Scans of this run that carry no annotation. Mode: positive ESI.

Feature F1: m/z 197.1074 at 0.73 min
154.0483 100% / 70.0266 48% / 124.0828 42% / 169.1087 40% / 98.0261 29% /
197.1074 28% / 132.9292 18% / 141.1095 17% / 72.0425 16% / 98.9420 14% /
153.0377 11% / 150.9424 11% / 100.0428 10% / 124.9895 9% / 111.9940 8% /
155.0523 7% / 116.9549 7% / 180.0797 6% / 136.9938 6% / 126.0491 5% /
127.0573 5% / 70.9200 5% / 123.0605 5% / 140.9973 4% / 170.1145 4% /
106.9772 4% / 125.0403 4% / 114.9174 4%

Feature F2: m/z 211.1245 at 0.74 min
154.0483 100% / 211.1254 72% / 70.0269 54% / 98.0259 52% / 183.1262 50% /
138.1005 46% / 86.0610 27% / 134.9971 22% / 114.0604 21% / 122.9934 19% /
155.1284 14% / 155.0531 13% / 72.0053 11% / 104.9803 11% / 127.0583 10% /
130.9712 8% / 137.0413 8% / 111.9951 8% / 116.9798 8% / 98.9670 7% /
137.0112 7% / 92.9848 7% / 153.0407 7% / 166.1016 6% / 139.1027 5% /
125.0415 5% / 84.0444 5% / 161.0159 5%

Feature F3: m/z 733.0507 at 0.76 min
644.0113 100% / 622.0299 38% / 377.0078 24% / 130.9733 15% / 645.0140 11% /
148.9862 11% / 115.0054 8% / 166.9982 7% / 623.0314 6% / 386.0134 6% /
602.0206 5% / 397.0230 3% / 641.0084 3% / 376.6873 1% / 624.0250 1% /
378.0015 1%

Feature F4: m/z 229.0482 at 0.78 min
134.9948 100% / 124.9889 53% / 122.9942 51% / 136.9912 29% / 116.9821 26% /
209.0387 22% / 104.9801 21% / 173.0149 20% / 161.0126 17% / 155.0056 17% /
153.0085 14% / 132.9805 14% / 106.9762 14% / 118.9768 11% / 98.9420 10% /
149.0146 10% / 84.9247 9% / 98.9705 9% / 146.9962 8% / 143.0007 7% /
181.0743 7% / 116.9355 6% / 154.9548 5% / 116.9544 5% / 121.0034 5%

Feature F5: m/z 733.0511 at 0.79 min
644.0116 100% / 622.0281 42% / 377.0078 24% / 148.9864 14% / 130.9717 13% /
115.0059 11% / 645.0171 10% / 623.0325 8% / 166.9991 6% / 386.0121 5% /
602.0192 4% / 397.0192 2% / 379.0059 2% / 640.9957 2% / 378.0081 2% /
641.5176 1% / 150.9811 1% / 112.9559 1%

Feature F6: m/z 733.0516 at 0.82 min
644.0111 100% / 622.0283 41% / 377.0078 18% / 130.9729 16% / 645.0122 14% /
148.9855 10% / 115.0060 6% / 166.9982 5% / 623.0347 5% / 386.0143 5% /
602.0204 3% / 397.0219 2% / 641.0032 2% / 697.9852 2% / 378.0052 2% /
223.0300 2% / 376.6913 2% / 603.0305 1% / 134.9677 1% / 112.9589 1% /
646.0096 1% / 624.0422 1%

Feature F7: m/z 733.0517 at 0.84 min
644.0105 100% / 622.0285 43% / 377.0060 25% / 130.9731 20% / 645.0165 14% /
148.9860 10% / 115.0060 9% / 623.0344 7% / 166.9985 7% / 386.0146 6% /
602.0235 6% / 376.7068 3% / 397.0217 3% / 624.0310 1% / 112.9602 1% /
223.0291 1% / 641.0081 1% / 603.0198 1% / 698.0002 1%

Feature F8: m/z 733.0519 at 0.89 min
644.0103 100% / 622.0278 39% / 377.0077 19% / 130.9732 14% / 645.0102 12% /
148.9859 12% / 386.0148 7% / 115.0055 7% / 623.0336 5% / 166.9997 5% /
602.0208 3% / 397.0247 2% / 376.7119 2% / 641.0007 1% / 185.0114 1% /
624.0284 1% / 697.9991 1% / 112.9612 1%

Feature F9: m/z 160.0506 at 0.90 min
130.0364 100% / 92.9863 47% / 111.9970 29% / 143.0459 23% / 115.0238 20% /
130.9725 18% / 160.0508 17% / 82.9441 16% / 132.0535 16% / 98.9415 14% /
83.9794 13% / 121.0036 13% / 131.0402 9% / 112.9583 9% / 117.0259 8% /
116.9583 7% / 142.0381 7% / 148.9885 7% / 65.9651 6% / 98.9877 6% /
129.0247 5% / 158.0346 4% / 144.0502 4% / 89.9798 4% / 133.0284 4% /
101.9947 4% / 74.9722 4% / 118.9700 4%

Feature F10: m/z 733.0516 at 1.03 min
644.0096 100% / 622.0267 32% / 377.0077 23% / 130.9730 16% / 645.0172 14% /
115.0053 11% / 148.9859 7% / 623.0332 6% / 166.9988 5% / 386.0143 4% /
602.0211 4% / 397.0170 3% / 150.9910 1% / 697.9929 1% / 131.9772 1% /
223.0276 1% / 338.9918 1%

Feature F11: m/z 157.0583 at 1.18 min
92.9856 100% / 130.0367 91% / 130.9729 27% / 82.9450 25% / 98.9413 24% /
111.9964 23% / 148.9858 19% / 83.9793 15% / 112.9591 14% / 116.9554 13% /
71.9137 13% / 98.9867 13% / 115.0235 12% / 72.8994 11% / 132.0506 10% /
74.9727 10% / 103.0205 7% / 98.0249 7% / 131.0390 7% / 143.0459 7% /
132.9280 6% / 134.9660 6% / 121.0043 5% / 56.9263 5%

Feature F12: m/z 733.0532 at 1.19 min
644.0110 100% / 622.0295 46% / 377.0079 22% / 130.9728 14% / 645.0130 13% /
115.0063 10% / 148.9858 9% / 386.0107 5% / 623.0357 5% / 397.0204 4% /
166.9973 4% / 602.0236 4% / 640.9995 2% / 376.7182 2% / 624.0386 1% /
641.5111 1%

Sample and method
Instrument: impact HD
Run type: pooled QC
Data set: Human Skin Microbiome Isolates
